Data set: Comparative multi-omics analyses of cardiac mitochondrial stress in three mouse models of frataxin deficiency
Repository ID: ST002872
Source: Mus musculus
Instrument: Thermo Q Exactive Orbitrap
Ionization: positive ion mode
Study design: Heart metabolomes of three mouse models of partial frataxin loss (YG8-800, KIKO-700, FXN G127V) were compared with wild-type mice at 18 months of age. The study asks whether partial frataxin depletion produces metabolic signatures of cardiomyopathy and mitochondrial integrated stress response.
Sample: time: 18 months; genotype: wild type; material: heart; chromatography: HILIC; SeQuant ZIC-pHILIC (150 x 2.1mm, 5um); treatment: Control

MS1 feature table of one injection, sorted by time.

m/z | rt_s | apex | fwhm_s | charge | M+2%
127.050 | 569 | 4.9e5 | 9 | 1 | -
385.128 | 569 | 3.9e5 | 11 | 1 | 4
151.096 | 569 | 7.5e4 | 49 | - | -
297.192 | 569 | 7.1e4 | 12 | - | -
177.087 | 569 | 5.8e4 | 8 | - | -
99.055 | 569 | 5.5e4 | 44 | - | -
596.216 | 569 | 4.9e4 | 11 | - | -
112.087 | 570 | 3.1e5 | 34 | 1 | -
90.091 | 570 | 1.4e5 | 42 | - | -
405.199 | 570 | 3.7e4 | 21 | - | -
261.121 | 570 | 2.9e4 | 18 | - | -
129.066 | 572 | 2.0e5 | 12 | 1 | -
103.086 | 572 | 1.3e5 | 27 | - | -
86.060 | 572 | 7.2e4 | 48 | - | -
120.102 | 572 | 5.2e4 | 17 | - | -
126.066 | 572 | 3.5e4 | 40 | - | -
128.082 | 572 | 3.3e4 | 35 | - | -
96.064 | 572 | 2.9e4 | 38 | - | -
166.053 | 573 | 4.3e5 | 9 | - | -
183.043 | 573 | 3.7e5 | 11 | - | -
144.982 | 573 | 1.3e5 | 41 | - | -
227.007 | 573 | 1.0e5 | 11 | - | -
188.035 | 573 | 7.5e4 | 8 | - | -
126.022 | 573 | 7.2e4 | 14 | - | -
252.144 | 573 | 7.2e4 | 12 | - | -
146.980 | 573 | 6.3e4 | 40 | - | -
165.113 | 573 | 5.9e4 | 46 | - | -
162.076 | 573 | 4.2e4 | 24 | - | -
210.017 | 573 | 3.4e4 | 8 | - | -
205.025 | 573 | 3.3e4 | 11 | - | -
288.191 | 574 | 2.1e5 | 12 | 1 | -
190.107 | 574 | 8.3e4 | 30 | - | -
174.087 | 574 | 6.4e4 | 10 | - | -
186.087 | 574 | 5.5e4 | 33 | - | -
393.297 | 574 | 4.2e4 | 29 | - | -
263.073 | 574 | 3.9e4 | 10 | - | -
206.102 | 575 | 1.4e5 | 9 | - | -
247.140 | 575 | 6.1e4 | 10 | - | -
291.702 | 575 | 6.0e4 | 17 | 2 | -
125.107 | 575 | 5.4e4 | 41 | - | -
153.066 | 575 | 3.8e4 | 9 | - | -
243.109 | 575 | 3.8e4 | 12 | - | -
229.118 | 575 | 3.4e4 | 25 | - | -
112.050 | 575 | 3.3e4 | 47 | - | -
276.144 | 577 | 3.7e5 | 9 | 1 | -
230.140 | 577 | 1.3e5 | 46 | - | -
457.111 | 577 | 1.1e5 | 11 | 1 | -
148.097 | 577 | 8.9e4 | 13 | - | -
369.224 | 577 | 8.4e4 | 8 | - | -
267.172 | 577 | 6.2e4 | 47 | - | -
263.125 | 577 | 3.5e4 | 10 | - | -
167.082 | 577 | 2.8e4 | 40 | - | -
214.091 | 578 | 1.5e5 | 60 | - | -
276.062 | 578 | 7.2e4 | 9 | - | -
290.159 | 578 | 6.2e4 | 9 | - | -
298.044 | 578 | 4.4e4 | 8 | - | -
229.129 | 578 | 3.3e4 | 8 | - | -
187.108 | 578 | 3.2e4 | 23 | - | -
824.116 | 578 | 3.1e4 | 6 | - | -
254.080 | 579 | 2.7e5 | 10 | - | -
830.127 | 579 | 2.0e5 | 9 | 1 | -
213.123 | 579 | 5.8e4 | 47 | - | -
852.110 | 579 | 5.4e4 | 6 | - | -
237.054 | 579 | 5.2e4 | 9 | - | -
439.101 | 579 | 3.7e4 | 6 | - | -
401.214 | 579 | 3.6e4 | 9 | - | -
167.093 | 579 | 3.5e4 | 29 | - | -
241.154 | 579 | 3.4e4 | 41 | - | -
214.099 | 579 | 3.2e4 | 23 | - | -
263.061 | 579 | 2.9e4 | 11 | - | -
87.350 | 580 | 1.1e5 | 10 | - | -
137.071 | 580 | 6.0e4 | 38 | - | -
159.157 | 580 | 6.0e4 | 44 | - | -
298.173 | 580 | 4.7e4 | 6 | - | -
365.146 | 580 | 4.3e4 | 7 | - | -
87.349 | 580 | 4.0e4 | 9 | - | -
149.059 | 580 | 3.9e4 | 15 | - | -
178.122 | 580 | 3.6e4 | 22 | - | -
277.075 | 580 | 3.5e4 | 7 | - | -
88.087 | 580 | 3.5e4 | 18 | - | -
222.112 | 580 | 3.2e4 | 4 | - | -
939.213 | 582 | 1.0e5 | 6 | - | -
198.089 | 582 | 8.5e4 | 7 | - | -
210.054 | 582 | 8.2e4 | 9 | - | -
179.064 | 582 | 6.3e4 | 15 | - | -
263.111 | 582 | 6.2e4 | 6 | - | -
159.100 | 582 | 4.9e4 | 9 | - | -
198.168 | 582 | 4.4e4 | 7 | - | -
247.166 | 583 | 4.1e5 | 53 | 1 | -
176.040 | 583 | 3.0e5 | 9 | - | -
132.116 | 583 | 1.6e5 | 7 | - | -
186.124 | 583 | 1.2e5 | 46 | - | -
166.097 | 583 | 9.2e4 | 44 | - | -
132.044 | 583 | 7.5e4 | 9 | - | -
169.079 | 583 | 6.2e4 | 55 | - | -
239.139 | 583 | 6.0e4 | 26 | - | -
325.154 | 583 | 5.8e4 | 9 | - | -
362.082 | 583 | 5.7e4 | 7 | - | -
166.054 | 583 | 5.7e4 | 7 | - | -
329.092 | 583 | 4.5e4 | 5 | - | -
917.233 | 584 | 1.9e5 | 9 | 1 | -
307.109 | 584 | 1.6e5 | 7 | - | -
229.227 | 584 | 9.0e4 | 50 | - | -
438.179 | 584 | 8.9e4 | 6 | - | -
138.055 | 584 | 7.4e4 | 46 | - | -
221.110 | 584 | 7.1e4 | 12 | - | -
239.102 | 584 | 6.2e4 | 56 | - | -
205.118 | 584 | 6.0e4 | 11 | - | -
307.097 | 584 | 5.4e4 | 5 | - | -
350.101 | 585 | 5.0e5 | 9 | 1 | -
496.215 | 585 | 9.4e4 | 6 | - | -
286.131 | 585 | 6.4e4 | 7 | - | -
416.184 | 585 | 5.2e4 | 7 | - | -
136.021 | 585 | 5.2e4 | 9 | - | -
542.231 | 587 | 1.9e5 | 8 | - | -
344.168 | 587 | 1.1e5 | 11 | - | -
296.065 | 587 | 1.1e5 | 10 | - | -
354.284 | 587 | 8.2e4 | 17 | - | -
128.070 | 587 | 7.3e4 | 40 | - | -
340.100 | 587 | 3.8e4 | 7 | - | -
673.300 | 588 | 9.2e4 | 5 | - | -
126.055 | 588 | 7.8e4 | 67 | - | -
515.212 | 589 | 2.3e5 | 8 | - | -
782.386 | 589 | 1.3e5 | 6 | - | -
259.107 | 589 | 1.3e5 | 11 | - | -
249.155 | 590 | 4.7e5 | 26 | - | -
184.073 | 590 | 2.6e5 | 13 | - | -
411.161 | 590 | 1.9e5 | 8 | - | -
138.066 | 590 | 1.2e5 | 56 | - | -
255.093 | 593 | 1.9e5 | 22 | - | -
929.482 | 593 | 6.1e4 | 6 | - | -
228.232 | 593 | 5.6e4 | 10 | - | -
170.033 | 594 | 3.2e5 | 20 | - | -
787.924 | 594 | 2.2e5 | 6 | 2 | -
230.078 | 594 | 1.7e5 | 8 | - | -
132.446 | 595 | 3.8e5 | 14 | - | -
919.493 | 595 | 2.3e5 | 9 | - | -
721.889 | 595 | 1.8e5 | 6 | - | -
96.044 | 595 | 5.3e4 | 8 | - | -
984.027 | 596 | 4.5e5 | 12 | 2 | -
789.425 | 596 | 6.3e4 | 13 | - | -
852.959 | 597 | 4.5e5 | 9 | 2 | -
547.268 | 597 | 3.7e5 | 20 | - | -
578.415 | 597 | 2.3e5 | 11 | - | -
87.055 | 597 | 2.3e5 | 12 | - | -
177.074 | 597 | 1.8e5 | 19 | - | -
214.067 | 597 | 8.6e4 | 13 | - | -
588.109 | 597 | 7.8e4 | 12 | - | -
245.136 | 597 | 7.2e4 | 12 | - | -
263.165 | 599 | 2.7e5 | 9 | - | -
929.985 | 599 | 1.5e5 | 12 | - | -
798.413 | 601 | 2.8e5 | 11 | - | -
115.063 | 601 | 1.9e5 | 18 | - | -
863.948 | 601 | 1.7e5 | 14 | 2 | -
112.050 | 601 | 1.4e5 | 19 | - | -
231.093 | 601 | 6.4e4 | 12 | - | -
132.038 | 602 | 3.7e5 | 18 | - | -
809.404 | 602 | 3.6e5 | 19 | - | -
74.060 | 602 | 2.8e5 | 16 | - | -
754.372 | 602 | 2.1e5 | 6 | - | -
276.143 | 602 | 5.2e4 | 6 | - | -
102.055 | 603 | 4.7e5 | 11 | - | -
678.336 | 603 | 3.5e5 | 22 | - | -
127.032 | 603 | 1.7e5 | 12 | - | -
623.302 | 603 | 1.0e5 | 5 | - | -
376.176 | 604 | 4.7e5 | 10 | - | -
128.045 | 604 | 8.8e4 | 5 | - | -
128.143 | 604 | 7.9e4 | 16 | - | -
190.130 | 606 | 4.0e5 | 10 | - | -
383.147 | 606 | 2.4e5 | 5 | - | -
201.117 | 606 | 2.2e5 | 10 | - | -
90.058 | 606 | 2.1e5 | 6 | - | -
410.142 | 606 | 1.9e5 | 5 | - | -
519.230 | 606 | 1.7e5 | 4 | - | -
91.052 | 606 | 1.5e5 | 8 | - | -
95.024 | 606 | 8.4e4 | 12 | - | -
758.219 | 606 | 3.0e4 | 16 | - | -
252.077 | 607 | 4.5e5 | 6 | - | -
129.066 | 607 | 3.9e5 | 13 | - | -
181.028 | 607 | 1.2e5 | 6 | - | -
102.066 | 607 | 1.1e5 | 22 | - | -
177.123 | 607 | 1.0e5 | 13 | - | -
290.171 | 607 | 3.7e4 | 8 | - | -
230.186 | 608 | 4.2e5 | 11 | - | -
234.077 | 608 | 1.8e5 | 7 | - | -
108.055 | 608 | 1.2e5 | 6 | - | -
457.168 | 608 | 1.0e5 | 6 | - | -
247.128 | 608 | 9.0e4 | 7 | - | -
161.136 | 608 | 7.6e4 | 6 | - | -
188.102 | 608 | 7.1e4 | 7 | - | -
227.060 | 608 | 4.2e4 | 13 | - | -
157.074 | 609 | 2.9e5 | 16 | - | -
169.985 | 609 | 2.6e5 | 5 | - | -
156.083 | 609 | 1.8e5 | 11 | - | -
85.028 | 609 | 1.5e5 | 7 | - | -
184.097 | 609 | 1.4e5 | 17 | - | -
142.086 | 609 | 1.3e5 | 12 | - | -
311.145 | 609 | 8.7e4 | 4 | - | -
404.087 | 609 | 8.2e4 | 5 | - | -
225.072 | 609 | 7.8e4 | 12 | - | -
